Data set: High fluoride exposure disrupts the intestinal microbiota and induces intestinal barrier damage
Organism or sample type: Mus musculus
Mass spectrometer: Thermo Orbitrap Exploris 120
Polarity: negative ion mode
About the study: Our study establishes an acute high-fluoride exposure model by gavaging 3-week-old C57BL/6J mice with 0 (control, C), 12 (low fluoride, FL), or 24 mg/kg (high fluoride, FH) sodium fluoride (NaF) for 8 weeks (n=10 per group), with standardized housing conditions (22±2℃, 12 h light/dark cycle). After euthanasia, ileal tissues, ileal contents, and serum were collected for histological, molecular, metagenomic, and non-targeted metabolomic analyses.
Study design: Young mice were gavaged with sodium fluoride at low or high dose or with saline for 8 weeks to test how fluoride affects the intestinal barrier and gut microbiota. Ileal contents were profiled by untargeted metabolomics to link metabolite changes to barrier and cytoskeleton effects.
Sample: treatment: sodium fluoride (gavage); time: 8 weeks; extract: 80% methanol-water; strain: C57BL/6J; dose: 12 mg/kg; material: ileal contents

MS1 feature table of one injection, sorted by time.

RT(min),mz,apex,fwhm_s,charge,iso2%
3.32,411.074,1.4e6,4,1,-
3.32,383.091,4.1e5,4,-,-
3.33,243.171,9.0e5,2,1,-
3.33,260.104,8.0e5,2,1,-
3.33,318.146,3.7e5,2,1,-
3.33,197.808,1.2e6,3,-,-
3.33,195.811,9.3e5,2,-,-
3.33,199.805,5.5e5,3,-,-
3.34,259.155,1.6e6,2,1,-
3.35,466.207,6.1e5,1,1,-
3.35,162.056,1.8e6,3,1,-
3.35,240.037,1.2e6,4,-,-
3.35,537.963,6.2e5,3,1,-
3.35,323.116,5.3e5,3,1,-
3.35,305.069,4.3e5,3,-,-
3.35,361.095,4.1e5,6,-,-
3.36,307.085,1.4e6,3,1,-
3.36,435.080,1.1e6,2,1,-
3.36,380.043,9.3e5,2,1,-
3.36,642.133,7.9e5,2,1,-
3.36,188.035,7.7e5,2,1,-
3.36,193.054,6.1e5,3,-,-
3.36,247.028,5.8e5,3,-,-
3.36,372.071,5.6e5,3,-,-
3.36,429.093,4.8e5,1,-,-
3.36,524.272,4.6e5,3,1,-
3.36,261.007,4.4e5,2,-,-
3.36,467.017,4.3e5,2,1,-
3.36,245.012,4.2e5,1,-,-
3.36,674.070,3.9e5,2,-,-
3.36,234.973,3.7e5,3,-,-
3.36,305.970,1.1e6,3,1,10
3.36,274.033,8.5e5,3,1,-
3.36,207.043,8.3e5,2,-,-
3.36,359.080,4.3e5,5,1,-
3.36,137.024,4.3e5,3,-,-
3.37,291.090,4.5e5,3,-,-
3.37,422.157,3.6e5,2,-,-
3.37,385.106,6.6e5,3,1,-
3.37,539.960,4.4e5,3,1,-
3.37,350.967,3.3e5,3,-,-
3.38,75.009,1.5e6,5,-,-
3.38,275.023,8.1e5,4,1,-
3.38,286.177,4.4e5,3,-,-
3.38,366.886,2.1e6,3,1,102
3.38,87.009,1.6e6,11,-,-
3.38,370.880,6.0e5,4,-,-
3.38,242.996,5.0e5,5,-,-
3.38,243.087,4.8e5,2,-,-
3.38,287.150,4.5e5,12,-,-
3.38,289.165,1.0e6,2,1,-
3.38,263.140,4.9e5,2,-,-
3.38,349.095,4.1e5,3,-,-
3.39,201.077,5.5e5,2,-,-
3.39,245.139,4.8e5,3,-,-
3.40,470.261,7.2e5,2,1,-
3.40,188.092,4.5e5,2,-,-
3.41,350.163,8.7e5,3,1,-
3.41,189.858,6.6e5,7,-,-
3.41,207.069,4.8e5,3,-,-
3.41,311.116,4.6e5,3,1,-
3.41,252.087,1.6e6,2,1,-
3.41,264.984,9.6e5,3,1,10
3.41,187.861,9.5e5,8,-,-
3.41,203.092,5.6e5,2,-,-
3.42,281.106,1.4e6,3,1,-
3.42,243.171,7.9e5,3,1,-
3.42,300.135,5.0e5,2,1,-
3.42,402.133,3.4e5,2,1,-
3.42,375.130,5.2e5,2,1,-
3.43,421.136,2.5e6,2,1,-
3.43,411.106,5.1e5,2,1,33
3.43,259.118,4.5e5,4,1,-
3.43,151.040,3.5e5,3,-,-
3.43,230.997,3.3e5,5,-,-
3.43,259.155,2.0e6,2,1,-
3.43,220.061,1.2e6,2,1,-
3.43,246.098,4.9e5,2,-,-
3.44,243.123,5.4e5,3,1,-
3.44,245.012,2.7e6,4,1,5
3.44,271.047,4.4e5,2,-,-
3.45,377.123,2.0e6,2,1,-
3.45,75.009,1.3e6,3,-,-
3.45,212.006,6.3e5,2,-,-
3.45,339.111,4.5e5,4,1,-
3.45,331.118,3.7e5,2,-,-
3.45,239.997,3.7e5,4,1,-
3.45,401.156,3.3e5,2,1,-
3.46,333.134,6.4e5,2,1,-
3.46,485.224,5.8e5,2,1,-
3.46,307.085,4.7e5,4,1,-
3.47,387.166,9.8e5,6,-,-
3.47,425.102,2.2e6,3,1,3
3.47,416.058,4.8e5,4,-,-
3.47,559.225,4.3e5,2,1,-
3.48,404.191,6.6e5,2,1,16
3.48,287.124,6.0e5,2,1,7
3.48,253.017,1.6e6,3,1,6
3.48,243.171,6.3e5,2,-,-
3.48,665.282,3.8e5,2,1,-
3.49,197.808,2.7e6,4,1,50
3.49,319.139,8.0e5,2,1,-
3.49,195.811,2.1e6,4,-,-
3.49,261.088,1.5e6,3,1,-
3.49,409.059,8.7e5,3,1,-
3.49,259.075,8.3e5,2,1,-
3.49,259.155,8.2e5,2,1,-
3.49,363.159,5.6e5,2,1,-
3.49,300.181,5.0e5,2,1,-
3.49,178.051,3.8e5,3,-,-
3.49,321.007,3.3e5,3,-,-
3.50,281.139,4.4e5,2,1,-
3.50,592.159,3.8e5,3,-,-
3.50,295.121,1.8e6,3,1,-
3.50,300.135,5.2e5,3,-,-
3.50,241.108,4.6e5,2,-,-
3.50,446.011,4.3e5,2,1,104
3.51,321.147,2.1e6,2,1,33
3.51,331.176,1.1e6,2,1,-
3.51,397.186,1.7e6,2,1,-
3.51,87.009,1.6e6,9,-,-
3.51,75.009,1.5e6,4,-,-
3.51,301.140,8.1e5,2,-,-
3.51,440.251,4.2e5,3,1,-
3.52,309.101,1.6e6,9,1,-
3.52,228.124,6.3e5,2,-,-
3.52,217.108,5.3e5,2,-,-
3.52,877.201,4.8e5,2,1,-
3.52,361.140,4.3e5,3,1,-
3.53,363.111,1.1e6,3,1,-
3.53,293.106,1.0e6,3,1,-
3.53,402.005,8.1e5,2,1,-
3.53,517.100,7.5e5,3,1,-
3.53,215.536,7.3e5,6,-,-
3.53,447.153,5.3e5,2,1,-
3.53,370.068,4.1e5,3,-,-
3.53,254.012,3.7e5,3,-,-
3.53,209.085,3.7e5,3,-,-
3.53,357.213,3.4e5,2,-,-
3.53,165.019,2.0e6,11,1,-
3.54,250.072,1.0e6,2,1,-
3.54,491.123,8.8e5,2,1,-
3.54,203.092,5.4e5,2,-,-
3.54,253.108,3.7e5,2,-,-
3.54,215.002,3.4e5,10,-,-
3.54,279.090,6.7e5,5,1,-
3.54,317.196,5.4e5,2,1,-
3.54,241.119,4.7e5,2,-,-
3.54,330.203,4.0e5,2,-,-
3.55,331.118,2.5e6,2,1,4
3.55,411.074,1.0e6,3,1,-
3.55,277.155,4.4e5,2,1,-
3.56,379.175,8.7e5,2,1,-
3.56,215.092,4.6e5,4,1,-
3.56,425.182,3.9e5,3,1,-
3.56,222.026,1.3e6,2,1,10
3.56,297.134,5.0e5,2,1,-
3.57,187.861,8.0e5,34,-,-
3.57,230.139,3.9e5,2,-,-
3.57,196.007,2.4e6,4,-,-
3.57,323.116,2.2e6,3,-,-
3.57,283.155,6.6e5,2,1,-
3.57,227.128,4.3e5,2,-,-
3.58,319.121,4.9e5,3,1,-
3.58,435.141,4.8e5,2,1,16
3.58,436.223,3.6e5,2,1,-
3.58,323.162,1.5e6,2,1,35
3.58,350.181,9.3e5,2,1,-
3.58,299.149,8.5e5,2,1,-
3.58,401.217,4.9e5,13,-,-
3.58,448.027,4.8e5,2,1,94
3.58,417.248,3.8e5,2,1,-
3.58,317.106,3.5e5,3,-,-
3.59,261.088,8.0e5,2,1,-
3.59,291.065,2.2e6,3,1,33
3.60,365.196,9.3e5,2,1,-
3.60,146.061,5.4e5,2,-,-
3.60,353.126,3.4e5,3,-,-
3.60,213.963,9.6e5,11,-,-
3.60,306.119,8.9e5,2,-,-
3.60,279.100,7.9e5,2,-,-
3.60,421.183,6.6e5,2,1,-
3.61,403.964,1.1e6,2,-,-
3.61,405.961,8.5e5,2,1,24
3.61,247.118,7.1e5,2,1,-
3.61,487.254,3.9e5,2,1,-
3.61,265.105,3.6e5,2,-,-
3.61,295.121,7.3e5,3,1,-
3.61,277.155,5.7e5,2,1,-
3.61,361.140,5.1e5,2,-,-
3.61,186.113,3.9e5,2,-,-
3.62,217.108,1.5e6,2,1,-
3.62,403.154,5.9e5,2,1,-
3.62,377.217,3.7e5,3,1,-
3.62,345.098,6.7e5,3,1,-
3.62,247.155,3.6e5,3,-,-
3.63,375.108,8.9e5,2,1,-
3.63,420.169,5.3e5,3,-,-
3.63,305.160,3.5e5,3,-,-
3.63,172.098,5.4e5,2,-,-
3.63,395.080,4.6e5,3,1,-
3.64,350.892,5.5e5,2,-,-
3.64,352.889,5.5e5,2,-,-
3.64,343.086,3.3e5,5,-,-
3.64,481.244,5.6e5,2,1,-
3.64,321.146,4.9e5,2,1,-
3.64,239.092,3.6e5,2,-,-
3.65,285.170,2.5e6,2,1,-
3.65,409.059,1.7e6,4,1,-
3.65,230.103,8.9e5,2,1,-
3.65,281.139,7.7e5,2,1,-
3.65,223.101,5.7e5,3,-,-
3.65,656.296,5.5e5,2,2,-
3.65,244.004,5.2e5,10,2,-
3.65,325.075,5.0e5,3,-,-
3.65,225.113,4.4e5,2,-,-
3.65,381.227,3.8e5,2,1,-
3.65,327.144,3.8e5,3,-,-
3.65,402.158,8.7e5,3,-,-
3.65,267.044,4.3e5,3,-,-
3.65,361.095,3.3e5,3,-,-
3.66,369.191,3.7e5,2,-,-
3.66,364.179,1.1e6,3,1,-
3.66,395.206,4.1e5,2,1,-
3.67,317.124,2.1e6,2,1,-
3.67,365.080,1.0e6,3,1,-
3.67,224.002,4.7e5,4,-,-
3.67,317.160,4.7e5,2,-,-
3.67,448.200,4.1e5,3,1,-
3.67,237.080,7.2e5,9,-,-
3.68,259.155,4.6e5,3,-,-
3.68,261.134,1.0e6,3,1,-
3.69,392.137,2.0e6,3,1,3
3.69,496.121,3.3e5,5,-,-
3.69,172.098,9.6e5,2,1,-
3.69,221.085,4.2e5,3,-,-
3.70,203.002,4.4e5,4,-,-
3.70,320.116,3.7e5,4,1,-
3.70,304.103,1.4e6,2,-,-
3.70,401.949,9.9e5,2,1,94
3.70,315.181,4.3e5,9,1,-
3.70,365.972,3.7e5,2,-,-
3.71,227.128,1.5e6,2,1,-
3.71,207.069,8.2e5,4,-,-
3.71,397.199,4.5e5,3,1,-
3.71,435.259,3.3e5,4,-,-
3.71,349.150,7.4e5,2,1,-
3.71,424.218,4.4e5,3,-,-
3.72,242.139,2.6e6,3,1,-
3.72,257.139,1.5e6,2,1,-
3.72,353.126,4.0e5,9,-,-
3.73,173.082,1.7e6,2,1,-
3.73,641.291,1.4e6,2,2,-
3.73,575.270,8.7e5,2,2,-
3.73,229.108,4.0e5,2,-,-
3.73,273.134,3.7e5,3,-,-
3.73,202.108,1.6e6,2,1,-
3.74,383.080,6.6e5,3,1,-
3.74,251.095,4.6e5,3,-,-
3.74,231.123,3.8e5,2,-,-
3.74,275.149,3.2e5,4,-,-
3.74,243.160,1.8e6,2,1,-
3.74,423.168,7.2e5,18,1,-
3.74,287.186,4.9e5,3,-,-
3.75,379.212,2.1e6,2,1,-
3.75,231.077,1.0e6,2,1,-
3.75,163.040,8.8e5,3,1,-
3.75,339.093,3.5e5,5,-,-
3.75,425.217,3.4e5,10,1,-
3.75,369.112,2.2e6,4,1,-
3.75,301.071,1.3e6,2,1,-
3.75,466.291,8.8e5,4,-,-
3.75,323.116,4.6e5,4,1,-
3.75,192.066,4.1e5,2,-,-
3.75,546.248,3.4e5,5,1,-
3.76,264.087,5.5e5,2,1,-
3.76,317.115,3.3e5,2,-,-
3.76,367.085,4.5e5,3,-,-
3.76,530.255,3.4e5,3,1,-
3.77,473.184,3.4e5,9,-,-
3.77,371.128,3.2e5,3,-,-
3.78,301.165,2.2e6,2,1,-
3.78,285.170,1.7e6,2,1,-
3.78,283.155,5.3e5,3,1,-
3.78,219.123,4.7e5,3,-,-
3.78,544.233,4.2e5,4,-,-
3.78,321.147,4.1e5,2,-,-
3.78,348.166,4.0e5,3,-,-
3.78,498.253,3.5e5,5,-,-
3.78,403.142,1.2e6,3,1,-
3.78,305.106,8.0e5,5,1,-
3.78,427.233,5.9e5,10,-,-
3.78,287.092,4.4e5,3,-,-
3.79,389.126,1.1e6,3,1,-
3.79,365.196,8.0e5,3,1,-
3.79,393.075,3.9e5,3,-,-
3.79,329.103,1.3e6,2,1,-
3.79,251.059,5.4e5,4,-,-
3.79,381.227,3.5e5,6,-,-
3.80,568.255,8.2e5,3,1,-
3.80,388.179,6.8e5,6,1,-
3.80,278.115,5.6e5,2,-,-
3.80,404.977,5.0e5,2,-,-
3.80,305.134,4.6e5,2,1,-
3.80,234.056,4.4e5,18,-,-
3.80,365.079,3.7e5,2,-,-
3.80,125.068,3.3e5,3,-,-
3.80,830.377,3.3e5,2,1,-
3.80,503.266,2.1e6,3,1,-
3.80,405.158,9.2e5,7,1,-
3.80,743.414,4.9e5,2,1,-
3.80,432.206,4.7e5,3,1,-
3.80,377.033,4.2e5,4,-,-
3.80,402.980,4.0e5,2,-,-
3.80,485.334,3.9e5,3,-,-
3.80,220.061,3.3e5,2,-,-
3.81,381.191,1.5e6,2,1,-
3.81,243.160,9.7e5,2,1,-
3.81,363.238,5.9e5,3,1,-
3.81,528.237,5.6e5,3,-,-
3.81,560.766,3.3e5,2,-,-
3.81,206.082,1.6e6,2,1,-
3.81,351.217,1.4e6,2,1,-
3.81,336.148,1.0e6,3,1,-
3.81,397.222,8.0e5,2,1,-
3.81,311.222,7.1e5,3,1,-
3.81,259.118,5.5e5,4,-,-
3.81,439.290,3.7e5,3,-,-
3.81,337.132,3.5e5,7,-,-
3.82,418.226,5.0e5,3,1,-
3.82,395.080,1.6e6,4,1,-
3.82,460.273,8.3e5,3,1,-
3.82,271.155,6.6e5,4,-,-
3.82,560.264,5.7e5,2,-,-
3.82,317.105,4.2e5,6,-,-
3.82,289.165,1.4e6,2,1,-
3.82,359.206,9.3e5,10,-,-
3.82,367.212,7.0e5,3,1,-
3.82,421.153,3.2e5,18,-,-
3.83,165.055,1.9e6,2,1,-
3.83,236.092,1.9e6,2,1,-
3.83,334.132,5.5e5,4,-,-
3.83,335.116,3.8e5,8,-,-
3.83,228.124,3.4e5,2,-,-
3.84,466.291,1.9e6,3,1,7
3.84,473.322,1.9e6,3,1,-
3.84,327.087,1.6e6,2,1,-
3.84,383.207,6.1e5,22,-,-
3.84,380.174,5.0e5,3,-,-
3.84,335.186,3.8e5,2,-,-
3.84,211.061,3.3e5,2,-,-
3.84,385.143,1.3e6,3,1,-
3.84,596.275,4.5e5,3,2,-
3.85,331.121,1.1e6,3,1,-
3.85,521.359,6.5e5,2,1,-
3.85,395.206,4.3e5,3,1,-
3.85,355.051,3.8e5,4,-,-
3.85,317.115,3.3e5,2,-,-
3.85,75.009,1.5e6,20,-,-
3.86,349.001,1.0e6,10,1,-
3.86,544.338,9.4e5,2,1,-
3.86,171.066,6.6e5,4,-,-
3.86,245.093,6.1e5,2,-,-
3.86,507.259,1.1e6,2,1,-
3.86,528.237,7.0e5,3,-,-
3.86,317.196,6.4e5,4,1,-
3.86,253.050,5.2e5,4,1,-
3.86,275.186,3.8e5,2,-,-
3.87,231.123,1.2e6,2,1,-
3.87,409.107,6.4e5,4,1,-
3.87,439.269,6.1e5,4,1,-
3.87,379.212,5.8e5,3,1,-
3.87,513.234,4.6e5,3,1,-
3.87,325.071,4.0e5,2,-,-
3.87,229.108,3.5e5,3,-,-
3.88,363.180,1.4e6,3,1,-
3.88,381.100,1.1e6,4,1,-
3.88,482.286,8.8e5,8,1,-
3.88,287.149,4.9e5,5,-,-
3.88,299.149,3.9e5,3,-,-
3.88,335.023,2.4e6,4,1,-
3.88,204.066,2.3e6,2,1,-
3.88,348.148,1.2e6,3,1,-
3.88,241.108,4.5e5,7,-,-
3.88,378.118,3.3e5,2,-,-
3.89,268.118,6.8e5,4,1,-
3.89,349.201,4.9e5,3,1,-
3.89,573.246,3.6e5,2,-,-
3.89,385.222,5.8e5,6,1,-
3.89,235.101,4.0e5,3,-,-
3.90,515.267,5.3e5,3,-,-
3.90,347.207,1.8e6,3,1,-
3.90,345.227,1.4e6,3,1,-
3.90,361.222,1.2e6,7,1,-
3.90,239.128,4.9e5,2,-,-
3.90,539.321,3.3e5,3,-,-
3.90,609.386,2.5e6,2,1,7
3.90,75.009,1.5e6,2,-,-
3.90,376.143,7.2e5,6,1,-
3.90,374.163,3.6e5,3,-,-
